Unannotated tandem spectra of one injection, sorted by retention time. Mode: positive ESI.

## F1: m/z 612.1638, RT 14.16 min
#Ion m/z	height
123.041	5
223.064	57
225.043	13
266.998	7
281.051	68
285.010	10
297.083	8
299.062	54
355.070	100

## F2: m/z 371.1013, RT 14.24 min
#Ion m/z	height
133.086	7
149.045	6
266.999	46
281.051	8
285.010	100
299.063	5
311.294	5
355.071	72

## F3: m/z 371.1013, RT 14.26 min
#Ion m/z	height
259.177	6
353.304	6
355.069	100

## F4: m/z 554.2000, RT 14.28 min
#Ion m/z	height
221.159	6
353.321	4
371.110	34
372.061	21
373.117	100
423.509	4
424.348	5
435.011	4
445.152	7
446.326	8
447.094	47
465.191	7
493.995	14
496.303	8
519.359	12
535.450	10
536.422	32
537.372	91

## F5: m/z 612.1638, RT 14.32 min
#Ion m/z	height
123.041	9
147.066	30
149.045	100
167.054	11
221.086	22
223.063	8
237.109	8
281.052	18
283.264	9
299.064	13
341.019	13
355.071	16
359.027	11
400.986	39
418.989	11
458.973	14
475.003	31
553.349	7

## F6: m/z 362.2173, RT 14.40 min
#Ion m/z	height
95.100	7
99.011	17
101.012	10
112.996	20
114.992	8
123.039	13
141.039	5
157.022	13
181.133	6
232.177	8
302.190	6
311.238	5
326.292	5
327.319	5
344.222	31
345.241	100
362.212	84

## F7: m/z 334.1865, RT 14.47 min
#Ion m/z	height
99.017	21
101.103	32
109.147	11
113.109	15
115.090	33
149.037	23
157.047	23
167.104	26
169.114	28
171.092	34
215.179	26
274.201	10
276.243	9
289.340	10
299.226	20
306.260	7
316.188	70
317.156	100

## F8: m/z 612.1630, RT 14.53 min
#Ion m/z	height
133.087	5
223.064	57
225.043	21
249.201	4
281.051	61
284.268	4
285.012	11
297.082	7
299.061	43
355.070	100
357.069	6
553.360	14
579.189	4

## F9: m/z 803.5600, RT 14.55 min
#Ion m/z	height
203.147	5
204.155	5
219.179	100
220.155	73
221.156	18
729.546	5
730.566	13
785.460	18
786.522	76

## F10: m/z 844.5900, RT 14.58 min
#Ion m/z	height
423.213	22
500.301	23
502.437	22
556.418	24
698.225	23
720.720	26
723.485	26
759.284	20
770.469	24
784.473	41
785.547	29
786.575	31
791.709	22
800.315	18
809.011	26
814.537	19
826.543	100
827.647	75

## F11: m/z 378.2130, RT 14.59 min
#Ion m/z	height
99.121	48
109.148	8
111.146	19
115.150	42
137.158	8
141.073	25
155.132	11
157.090	31
191.224	11
231.180	15
248.279	24
318.261	35
320.236	7
332.296	7
342.392	10
343.231	20
360.231	100
361.262	55

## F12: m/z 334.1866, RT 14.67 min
#Ion m/z	height
109.105	17
111.121	17
113.079	26
115.052	33
123.151	12
131.072	10
149.126	13
157.111	24
167.187	17
169.139	31
171.103	32
204.239	11
215.193	23
274.334	13
298.187	11
299.171	23
316.207	91
317.160	100

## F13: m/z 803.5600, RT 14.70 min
#Ion m/z	height
101.991	4
123.041	8
184.074	100
185.077	10
195.097	6
210.259	4
219.175	90
220.178	79
221.182	14
233.223	4
393.695	4
462.875	4
494.088	4
631.037	4
681.414	4
693.374	5

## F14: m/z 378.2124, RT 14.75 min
#Ion m/z	height
95.082	10
99.122	53
115.110	34
123.157	23
131.079	10
139.030	12
141.126	27
142.132	13
157.098	30
231.109	10
248.176	47
304.280	9
317.387	9
318.222	16
320.122	10
343.136	15
360.241	100
361.146	80

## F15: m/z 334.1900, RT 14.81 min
#Ion m/z	height
97.094	22
99.090	27
101.110	41
109.118	27
111.119	13
113.087	45
115.066	24
141.131	16
149.098	16
157.153	27
167.120	16
169.102	18
171.107	30
215.131	25
274.129	14
299.325	22
316.207	72
317.210	100

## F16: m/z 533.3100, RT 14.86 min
#Ion m/z	height
123.132	8
401.275	9
403.347	26
405.375	7
445.328	17
457.284	9
459.330	9
473.392	42
475.056	34
487.379	12
489.437	9
497.581	14
498.357	13
515.362	100
516.370	32
521.982	9
524.887	50
525.619	9

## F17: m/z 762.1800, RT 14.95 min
#Ion m/z	height
655.166	7
727.285	8
743.687	11
745.142	100

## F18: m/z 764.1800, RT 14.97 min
#Ion m/z	height
634.515	4
657.190	6
729.405	8
745.710	16
747.118	100

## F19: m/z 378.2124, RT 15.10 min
#Ion m/z	height
97.038	59
99.074	61
101.105	28
109.147	15
111.126	35
113.144	38
115.070	52
123.103	35
141.049	27
142.150	18
155.173	15
157.025	67
171.082	20
248.189	34
318.023	25
343.181	23
360.244	85
361.182	100

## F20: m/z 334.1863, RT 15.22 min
#Ion m/z	height
97.124	40
99.105	36
101.059	37
111.127	21
113.043	32
123.112	21
141.054	17
149.130	21
157.126	24
169.160	33
171.130	35
204.213	17
215.163	16
257.211	17
274.319	18
299.168	19
316.166	64
317.256	100

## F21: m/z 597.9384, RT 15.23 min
#Ion m/z	height
91.089	34
92.034	31
122.022	35
123.032	37
123.042	100
181.083	56
195.099	66
209.078	67
214.250	32
237.112	49
253.142	42
311.292	54
351.177	65
353.149	42
518.679	34
575.274	34
580.371	34

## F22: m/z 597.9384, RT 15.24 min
#Ion m/z	height
237.125	8
295.107	9
353.268	15
409.322	8
465.341	8
467.295	13
509.421	17
521.265	8
537.265	27
538.010	43
539.273	12
540.282	8
551.394	8
552.326	18
553.331	12
579.450	37
580.472	42
581.489	100

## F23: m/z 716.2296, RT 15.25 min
#Ion m/z	height
149.045	10
221.085	5
223.064	13
225.044	9
237.080	61
266.999	11
281.051	22
285.010	26
299.062	18
341.018	44
355.071	100
359.029	36
371.101	6
429.089	17

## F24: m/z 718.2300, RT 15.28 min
#Ion m/z	height
223.064	21
237.080	80
238.079	25
239.076	30
281.051	30
285.010	30
287.007	23
301.059	17
341.019	41
342.017	22
343.016	52
355.070	78
356.071	49
357.068	100
359.029	35
360.028	18
361.028	32
431.087	23

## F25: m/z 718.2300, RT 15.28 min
#Ion m/z	height
355.097	5
357.142	6
371.141	6
372.072	5
373.104	11
429.158	13
430.115	10
431.105	28
445.146	9
446.168	6
447.098	27
521.119	4
653.240	9
669.093	100
683.201	39

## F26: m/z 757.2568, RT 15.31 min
#Ion m/z	height
351.228	37
381.200	32
383.234	33
397.177	36
455.262	33
555.268	52
611.349	37
627.363	74
659.105	36
669.320	54
696.820	46
697.500	77
698.539	46
713.389	41
721.482	41
727.448	33
738.887	69
739.605	100

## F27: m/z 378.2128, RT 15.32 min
#Ion m/z	height
97.084	29
99.132	62
111.104	23
113.147	30
115.030	60
123.067	36
137.135	13
157.124	46
159.131	12
171.124	11
211.150	15
248.132	34
259.223	13
318.173	23
342.229	13
343.272	18
360.320	100
361.342	73

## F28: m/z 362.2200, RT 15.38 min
#Ion m/z	height
95.126	4
97.123	14
99.135	15
113.004	9
123.126	6
157.115	13
211.173	4
285.111	5
302.192	5
303.188	6
317.209	7
327.379	6
344.410	34
345.201	100

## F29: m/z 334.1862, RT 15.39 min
#Ion m/z	height
97.053	26
101.079	39
111.149	13
113.080	14
123.091	13
141.167	14
149.038	13
157.122	14
169.137	27
171.137	15
215.161	13
246.214	6
274.229	21
276.159	7
298.204	11
299.257	22
316.261	52
317.176	100

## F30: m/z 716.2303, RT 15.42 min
#Ion m/z	height
133.085	8
149.046	15
184.074	22
221.084	11
223.064	19
225.043	12
237.080	71
266.996	11
281.052	22
285.010	32
299.060	18
341.018	48
355.070	100
359.028	41
429.088	15
463.213	5
590.174	5
685.772	5

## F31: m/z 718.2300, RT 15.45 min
#Ion m/z	height
184.032	21
354.843	10
355.951	9
371.105	13
373.154	9
429.183	12
430.142	11
431.114	34
444.999	10
447.167	29
653.183	11
658.290	15
659.199	11
660.416	9
668.994	100
683.271	47
700.573	36
701.472	33

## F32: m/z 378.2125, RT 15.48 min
#Ion m/z	height
97.039	41
99.138	59
115.139	38
123.056	34
139.183	12
141.098	18
157.200	50
181.015	15
231.157	13
248.272	28
290.276	16
311.294	11
318.173	40
332.283	12
343.270	15
359.386	21
360.280	100
361.231	98

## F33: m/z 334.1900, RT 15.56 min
#Ion m/z	height
97.104	34
99.125	25
101.052	26
109.149	20
111.087	13
113.033	21
115.122	26
139.113	10
149.127	37
155.176	13
157.106	18
167.166	15
169.084	12
215.186	21
274.275	17
299.072	16
316.295	66
317.229	100

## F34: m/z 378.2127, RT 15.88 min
#Ion m/z	height
99.115	40
101.079	31
111.045	26
113.039	28
115.053	43
121.110	9
123.144	34
137.123	12
141.100	14
142.137	15
157.116	34
248.186	18
306.331	9
315.258	10
318.251	23
343.243	16
360.169	100
361.265	77

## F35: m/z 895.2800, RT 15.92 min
#Ion m/z	height
282.977	25
461.384	25
535.366	16
549.535	17
595.300	21
616.475	19
635.642	100
697.666	14
762.684	19
764.754	25
765.636	45
779.581	14
781.548	16
835.634	46
837.315	30
863.586	24
876.742	26
877.676	37

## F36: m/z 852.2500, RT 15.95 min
#Ion m/z	height
355.009	13
356.038	10
357.085	13
371.158	5
373.148	8
429.217	5
445.145	5
447.168	7
503.201	5
505.134	8
579.129	6
816.251	18
817.204	100

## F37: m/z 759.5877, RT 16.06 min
#Ion m/z	height
184.024	13
281.098	15
282.072	7
430.248	8
503.191	16
504.163	13
505.036	8
572.552	6
629.479	14
671.465	6
683.263	6
699.502	27
700.423	17
701.462	12
730.132	6
741.591	25
742.527	14
759.577	100

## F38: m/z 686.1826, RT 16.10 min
#Ion m/z	height
207.033	4
223.064	46
225.043	15
266.999	7
281.051	40
285.010	18
297.083	5
299.062	30
341.018	12
355.070	100
359.029	10
429.089	14

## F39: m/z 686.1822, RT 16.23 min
#Ion m/z	height
207.033	5
223.064	54
225.043	17
266.999	8
281.051	47
285.010	16
297.083	6
299.062	38
341.018	12
355.070	100
359.029	8
371.102	4
429.089	18

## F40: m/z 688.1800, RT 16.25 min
#Ion m/z	height
184.073	30
223.064	80
224.064	21
225.047	36
266.998	9
281.051	55
282.052	23
283.048	37
285.010	23
287.009	12
299.062	46
300.063	18
301.059	30
341.017	11
355.071	84
356.070	47
357.068	100
431.088	22

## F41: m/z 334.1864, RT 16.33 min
#Ion m/z	height
111.144	19
113.081	26
115.149	22
131.170	12
141.185	11
149.109	17
157.197	16
167.186	19
169.167	23
171.189	36
204.163	23
215.158	17
257.149	15
274.252	11
299.200	29
306.231	11
316.253	59
317.267	100

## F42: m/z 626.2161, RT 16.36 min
#Ion m/z	height
149.045	6
207.032	4
223.064	36
225.043	10
267.000	14
281.051	33
285.010	30
299.062	27
341.018	20
355.071	100
359.029	17
429.089	5

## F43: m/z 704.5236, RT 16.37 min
#Ion m/z	height
184.057	100
185.061	17
186.057	11
685.722	6

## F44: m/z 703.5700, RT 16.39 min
#Ion m/z	height
184.078	100
185.061	25
186.067	8
684.599	7
685.609	10

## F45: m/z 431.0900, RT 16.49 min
#Ion m/z	height
147.066	9
149.045	38
150.044	6
151.042	11
167.055	4
225.043	5
311.295	20
312.298	5
326.985	6
341.018	25
342.019	36
343.016	100
359.029	20
360.029	26
361.027	81
431.088	9

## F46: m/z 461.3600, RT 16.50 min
#Ion m/z	height
99.129	43
141.114	82
154.109	6
155.201	45
289.148	100
302.353	7
303.170	79
307.174	33
321.224	27
370.792	8
384.354	4
402.472	4
403.181	6
443.298	20
444.491	17
445.273	49

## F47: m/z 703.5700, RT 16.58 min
#Ion m/z	height
184.066	100
185.068	28
186.061	12
685.660	18

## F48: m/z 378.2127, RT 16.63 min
#Ion m/z	height
97.077	62
99.048	55
109.112	29
111.140	29
113.031	44
115.130	38
125.142	13
157.142	61
248.286	33
289.032	12
290.233	11
303.370	14
306.109	15
318.173	33
334.281	11
343.121	33
360.342	100
361.241	95

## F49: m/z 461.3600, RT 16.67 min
#Ion m/z	height
93.991	4
134.090	5
149.023	100
279.929	4
345.990	6
351.730	5

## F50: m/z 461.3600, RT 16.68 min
#Ion m/z	height
85.120	30
99.132	38
149.103	5
155.145	50
289.098	100
303.104	76
307.207	25
321.314	21
401.222	5
443.409	12
444.314	6

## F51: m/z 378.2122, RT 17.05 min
#Ion m/z	height
97.043	21
99.112	30
101.094	12
109.115	8
113.056	15
115.151	16
117.080	6
123.136	16
141.172	8
157.185	21
248.129	20
290.328	7
318.186	13
342.195	8
343.217	12
360.337	57
361.228	31
378.211	100

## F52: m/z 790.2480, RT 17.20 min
#Ion m/z	height
149.045	12
184.073	100
223.064	12
225.043	9
237.079	54
266.999	12
281.051	29
285.010	24
299.062	21
341.018	33
355.070	72
359.029	26
415.038	6
429.088	8

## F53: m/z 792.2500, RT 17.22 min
#Ion m/z	height
184.059	58
281.028	5
355.041	5
357.095	5
371.056	7
373.125	6
429.030	8
430.083	6
431.087	13
445.111	6
447.085	10
503.102	14
504.112	13
505.100	32
521.126	9
742.291	22
743.186	100
757.204	26

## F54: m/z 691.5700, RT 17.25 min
#Ion m/z	height
184.074	100
185.077	30
186.078	13

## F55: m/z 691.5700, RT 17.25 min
#Ion m/z	height
184.073	100
185.068	30
186.061	11
673.656	14

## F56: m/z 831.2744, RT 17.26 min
#Ion m/z	height
184.095	67
185.179	13
251.293	6
281.204	8
355.190	16
506.678	6
507.538	12
508.536	10
669.709	5
671.728	7
698.925	6
712.640	20
771.972	8
772.687	100
773.619	37
814.094	5
814.698	17
815.748	17

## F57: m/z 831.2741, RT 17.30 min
#Ion m/z	height
184.032	38
250.282	8
488.510	10
489.573	6
506.590	9
646.607	5
647.621	12
711.634	11
770.593	13
771.532	100
772.516	41

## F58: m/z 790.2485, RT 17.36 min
#Ion m/z	height
146.981	5
149.045	8
184.074	100
223.063	8
225.043	6
237.079	40
266.999	8
281.051	19
285.010	14
299.062	18
341.018	22
355.071	57
359.029	27
429.088	8
607.473	11

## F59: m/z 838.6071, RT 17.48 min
#Ion m/z	height
184.150	5
502.363	5
653.658	77
655.658	4
778.613	22
779.586	9
780.669	100
802.764	4
820.759	8

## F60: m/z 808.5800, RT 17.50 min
#Ion m/z	height
184.062	100
185.042	19

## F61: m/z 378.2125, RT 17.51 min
#Ion m/z	height
99.073	56
109.138	23
111.114	15
113.110	41
115.088	50
123.131	23
127.027	11
141.145	23
142.119	11
155.167	20
157.119	46
159.125	11
231.130	16
248.140	58
318.152	14
343.160	15
360.303	100
361.229	99

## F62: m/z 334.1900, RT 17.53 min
#Ion m/z	height
97.045	11
99.078	7
101.008	10
112.942	10
115.062	7
123.119	8
149.016	6
157.173	6
167.044	5
169.033	10
171.064	6
204.098	8
215.087	10
298.274	5
299.232	7
316.259	21
317.158	28
334.194	100

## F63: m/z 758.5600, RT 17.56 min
#Ion m/z	height
184.016	100
185.036	24
186.047	8
699.483	4

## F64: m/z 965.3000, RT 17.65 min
#Ion m/z	height
502.445	16
678.000	17
684.402	33
776.561	18
782.742	92
804.494	70
805.617	16
806.579	27
811.302	17
820.548	22
830.501	17
833.619	50
845.245	23
864.733	21
880.576	100
890.590	25
905.729	26
947.731	50

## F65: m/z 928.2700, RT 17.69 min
#Ion m/z	height
355.159	14
356.156	5
357.071	13
371.152	7
429.188	10
430.210	10
431.187	22
432.166	11
433.232	9
446.278	6
447.233	7
448.184	4
505.213	4
782.691	19
783.716	12
891.178	10
892.404	30
893.262	100

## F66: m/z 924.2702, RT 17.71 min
#Ion m/z	height
120.017	5
146.980	6
149.045	13
196.937	5
223.065	11
225.040	9
266.999	12
281.051	26
285.009	28
299.062	23
341.018	44
355.070	100
359.029	25
382.302	5
429.088	13
621.463	6
649.445	5
707.237	5

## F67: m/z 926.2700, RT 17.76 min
#Ion m/z	height
355.109	14
356.180	7
357.108	6
371.113	8
372.175	5
429.173	12
430.096	13
431.142	19
445.090	7
447.169	7
805.484	9
889.760	7
891.163	100

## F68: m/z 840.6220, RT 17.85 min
#Ion m/z	height
298.180	7
381.366	6
410.941	9
502.243	17
522.367	9
539.536	8
560.445	9
655.635	14
657.688	20
730.400	6
780.818	25
781.650	75
782.649	48
796.754	7
804.665	8
821.798	7
822.673	100
823.349	8

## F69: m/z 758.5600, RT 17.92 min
#Ion m/z	height
184.077	100
185.034	24
186.036	7

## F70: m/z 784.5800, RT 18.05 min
#Ion m/z	height
184.057	100
185.044	19
186.061	5
724.520	9
725.510	12

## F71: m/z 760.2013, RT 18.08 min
#Ion m/z	height
184.074	95
185.077	30
186.078	24
207.033	5
223.064	42
225.043	15
266.999	11
281.051	46
285.010	24
299.062	31
341.018	15
355.070	100
359.029	12
371.102	5
429.089	9

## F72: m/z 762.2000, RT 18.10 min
#Ion m/z	height
184.074	22
223.064	61
224.064	14
225.045	29
267.000	12
281.051	54
282.052	17
283.048	27
285.010	30
287.007	14
299.062	43
300.064	12
301.059	18
341.019	11
343.017	12
355.070	100
356.071	53
357.068	83

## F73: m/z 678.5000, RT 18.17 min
#Ion m/z	height
95.085	5
109.101	6
184.074	18
209.190	4
535.472	11
536.476	14
537.479	100

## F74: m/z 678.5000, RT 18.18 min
#Ion m/z	height
535.554	12
536.714	21
537.486	100

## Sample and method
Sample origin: Homo sapiens
Instrument: LTQ Velos ETD
Clinical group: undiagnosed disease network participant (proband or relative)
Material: blood plasma
Method: LC-MS/MS lipidomics positive mode
Dataset: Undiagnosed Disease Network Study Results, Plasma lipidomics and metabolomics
